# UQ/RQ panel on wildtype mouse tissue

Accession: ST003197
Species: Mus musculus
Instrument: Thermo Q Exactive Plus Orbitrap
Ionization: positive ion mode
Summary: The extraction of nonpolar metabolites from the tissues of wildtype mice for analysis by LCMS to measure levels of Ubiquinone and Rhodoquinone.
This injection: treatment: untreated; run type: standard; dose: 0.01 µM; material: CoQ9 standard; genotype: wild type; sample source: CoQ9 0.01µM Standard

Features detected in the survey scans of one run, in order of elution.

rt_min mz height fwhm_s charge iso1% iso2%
3.41 909.5 2.2e4 6 - - -
3.46 801.7 2.2e4 46 - - -
3.55 909.5 2.1e4 7 - - -
3.58 759.2 1.4e4 71 - - -
3.59 759.6 2.6e4 42 - - -
3.60 817.7 1.2e4 15 - - -
3.61 605.5 8.8e3 4 - - -
3.63 790.6 1.9e4 11 - - -
3.63 603.5 1.5e4 7 - - -
3.63 817.7 1.2e4 6 - - -
3.70 758.6 4.7e4 2 - - -
3.76 605.5 9.0e3 4 - - -
3.77 686.2 1.2e4 66 - - -
3.77 817.7 1.1e4 7 - - -
3.79 839.6 8.8e3 6 - - -
3.83 817.7 1.3e4 3 - - -
3.84 790.6 2.7e4 5 - - -
3.84 603.5 1.8e4 12 - - -
3.87 909.5 2.0e4 20 - - -
3.87 644.5 1.2e4 17 - - -
3.88 642.5 8.5e3 10 - - -
3.89 651.5 1.7e4 8 - - -
3.89 890.6 8.9e3 72 - - -
3.90 834.6 3.2e4 9 - - -
3.90 680.5 1.7e4 3 - - -
3.90 702.4 1.2e4 6 - - -
3.91 730.6 8.5e3 7 - - -
3.92 808.6 5.4e4 10 - - -
3.92 605.5 1.6e4 8 1 41 -
3.92 642.5 1.2e4 4 - - -
3.92 885.5 1.0e4 13 - - -
3.92 652.5 9.9e3 4 - - -
3.92 604.5 9.6e3 5 - - -
3.93 834.6 5.0e4 10 - - -
3.93 806.6 4.5e4 16 1 48 -
3.93 801.7 3.6e4 17 1 57 20
3.93 626.5 1.4e4 8 - - -
3.93 861.5 8.6e3 15 - - -
3.95 672.5 1.4e4 9 - - -
3.97 680.5 2.7e4 4 - - -
3.97 658.5 1.5e4 7 - - -
3.98 800.6 3.4e4 15 - - -
3.98 766.5 2.6e4 9 - - -
3.98 730.6 1.3e4 4 - - -
3.98 824.6 1.1e4 6 - - -
3.98 848.6 8.5e3 10 - - -
3.99 734.6 3.5e4 14 - - -
3.99 625.5 1.9e4 20 - - -
3.99 817.7 1.9e4 12 - - -
3.99 651.5 1.7e4 7 1 62 -
3.99 902.6 1.2e4 22 1 61 -
4.00 620.4 3.9e4 7 - - -
4.00 634.5 3.6e4 9 - - -
4.00 644.5 2.6e4 6 - - -
4.00 835.6 2.3e4 10 - - -
4.00 647.5 1.8e4 10 - - -
4.01 720.6 1.2e4 11 - - -
4.02 759.6 5.3e4 19 - - -
4.02 734.6 3.2e4 7 - - -
4.02 768.6 2.9e4 16 - - -
4.02 862.6 2.3e4 15 - - -
4.02 840.5 2.0e4 14 - - -
4.02 661.5 9.0e3 4 - - -
4.03 838.6 3.6e4 27 - - -
4.03 680.5 3.4e4 4 - - -
4.03 776.6 1.8e4 7 - - -
4.03 626.5 1.3e4 5 - - -
4.03 684.6 1.0e4 5 - - -
4.03 982.8 9.5e3 8 1 64 -
4.04 649.5 1.2e4 10 - - -
4.05 610.6 2.9e4 3 - - -
4.05 718.5 1.2e4 6 - - -
4.05 757.6 8.5e3 4 - - -
4.06 702.4 2.2e4 11 - - -
4.06 738.5 9.0e3 5 - - -
4.07 644.5 4.3e4 4 1 33 -
4.07 612.5 2.2e4 6 1 50 -
4.07 733.5 1.4e4 10 - - -
4.07 687.5 1.3e4 6 - - -
4.07 676.5 9.7e3 9 - - -
4.08 648.5 5.0e4 6 1 64 -
4.08 619.5 2.2e4 3 - - -
4.08 661.5 1.9e4 3 1 27 -
4.08 643.5 1.6e4 5 - - -
4.08 938.5 1.6e4 6 - - -
4.08 657.5 1.4e4 3 - - -
4.08 721.5 1.2e4 4 - - -
4.08 698.5 1.2e4 2 - - -
4.08 864.6 1.0e4 13 - - -
4.09 817.5 5.1e4 4 1 49 -
4.09 766.5 4.2e4 13 - - -
4.09 774.6 3.3e4 18 - - -
4.09 630.6 2.9e4 4 - - -
4.09 833.4 2.7e4 9 1 50 -
4.09 611.2 2.1e4 2 - - -
4.09 617.5 1.9e4 5 - - -
4.09 640.5 1.4e4 5 - - -
4.09 612.2 1.4e4 4 1 31 -
4.09 820.5 1.4e4 5 - - -
4.09 763.6 1.3e4 3 - - -
4.09 869.7 1.0e4 3 - - -
4.09 865.5 9.7e3 3 - - -
4.10 685.4 5.4e4 6 - - -
4.10 600.5 3.0e4 4 - - -
4.10 735.6 3.0e4 14 - - -
4.10 781.6 1.7e4 24 - - -
4.10 694.5 1.6e4 8 - - -
4.10 908.5 1.5e4 12 - - -
4.10 822.6 1.4e4 5 - - -
4.11 610.6 3.9e4 2 1 46 -
4.11 751.6 2.1e4 8 - - -
4.11 824.6 1.3e4 10 - - -
4.12 687.5 2.1e4 4 - - -
4.12 778.2 1.7e4 3 - - -
4.12 779.2 1.5e4 2 - - -
4.12 757.6 1.2e4 4 - - -
4.12 653.5 1.1e4 15 - - -
4.13 610.6 4.4e4 10 1 38 -
4.13 633.0 3.1e4 4 - - -
4.13 907.5 2.0e4 10 - - -
4.13 728.6 1.8e4 7 - - -
4.13 638.7 1.2e4 7 - - -
4.13 743.5 1.1e4 4 - - -
4.14 614.5 4.4e4 20 - - -
4.14 685.4 4.4e4 2 - - -
4.14 693.5 2.9e4 11 - - -
4.14 659.5 2.4e4 6 - - -
4.14 714.5 2.2e4 17 - - -
4.14 893.7 2.0e4 6 - - -
4.14 704.5 1.7e4 12 - - -
4.14 608.5 1.6e4 6 - - -
4.14 607.5 1.5e4 9 - - -
4.14 850.5 8.8e3 5 - - -
4.15 604.0 5.0e4 4 - - -
4.15 881.3 2.0e4 5 - - -
4.15 650.5 1.9e4 6 - - -
4.15 740.6 1.8e4 12 - - -
4.16 716.6 5.4e4 16 1 61 -
4.16 644.5 5.2e4 15 1 47 -
4.16 612.5 4.6e4 2 - - -
4.16 643.5 4.3e4 5 - - -
4.16 600.5 3.8e4 24 - - -
4.16 656.5 3.6e4 8 1 47 -
4.16 621.4 3.0e4 34 1 44 -
4.16 665.0 3.0e4 12 1 21 -
4.16 832.6 2.7e4 15 - - -
4.16 878.5 2.6e4 8 - - -
4.16 781.1 2.5e4 14 - - -
4.16 670.5 2.3e4 8 - - -
4.16 696.5 2.0e4 9 - - -
4.16 646.5 1.8e4 6 - - -
4.16 654.6 1.8e4 7 - - -
4.16 708.0 1.7e4 11 1 49 -
4.16 841.7 1.6e4 4 - - -
4.16 710.5 1.6e4 12 1 46 -
4.16 868.1 1.5e4 13 - - -
4.16 757.6 1.4e4 3 - - -
4.16 684.2 8.6e3 9 - - -
4.17 686.5 5.1e4 14 - - -
4.17 735.5 5.0e4 4 - - -
4.17 688.5 4.9e4 23 1 50 -
4.17 700.6 4.5e4 8 - - -
4.17 606.5 4.4e4 10 - - -
4.17 990.7 4.3e4 2 - - -
4.17 658.5 4.2e4 23 - - -
4.17 730.6 4.2e4 9 1 64 -
4.17 744.6 4.2e4 12 - - -
4.17 671.5 3.8e4 9 - - -
4.17 751.6 3.6e4 10 - - -
4.17 809.6 3.4e4 30 - - -
4.17 723.0 3.0e4 12 - - -
4.17 752.1 2.9e4 14 1 26 -
4.17 967.6 2.8e4 3 1 80 -
4.17 660.5 2.6e4 12 - - -
4.17 626.5 2.1e4 7 - - -
4.17 607.0 2.1e4 13 - - -
4.17 652.5 2.0e4 10 - - -
4.17 818.6 1.9e4 21 - - -
4.17 876.7 1.7e4 16 - - -
4.17 668.5 1.7e4 14 - - -
4.17 754.6 1.5e4 10 - - -
4.17 738.5 1.5e4 9 - - -
4.17 679.0 1.3e4 11 1 59 -
4.17 992.7 1.3e4 9 - - -
4.17 712.6 1.3e4 9 - - -
4.17 743.5 1.3e4 4 - - -
4.17 721.5 1.3e4 6 - - -
4.17 683.5 1.2e4 5 - - -
4.17 606.0 1.0e4 3 - - -
4.17 650.0 9.0e3 11 - - -
4.18 640.5 2.7e4 10 - - -
4.18 605.4 1.7e4 15 - - -
4.18 928.2 9.8e3 2 - - -
4.19 698.5 2.2e4 13 - - -
4.19 896.7 2.0e4 8 - - -
4.19 887.7 1.6e4 7 - - -
4.19 611.3 1.2e4 10 - - -
4.19 609.5 1.2e4 12 - - -
4.20 626.5 2.0e4 8 - - -
4.20 833.6 1.3e4 9 - - -
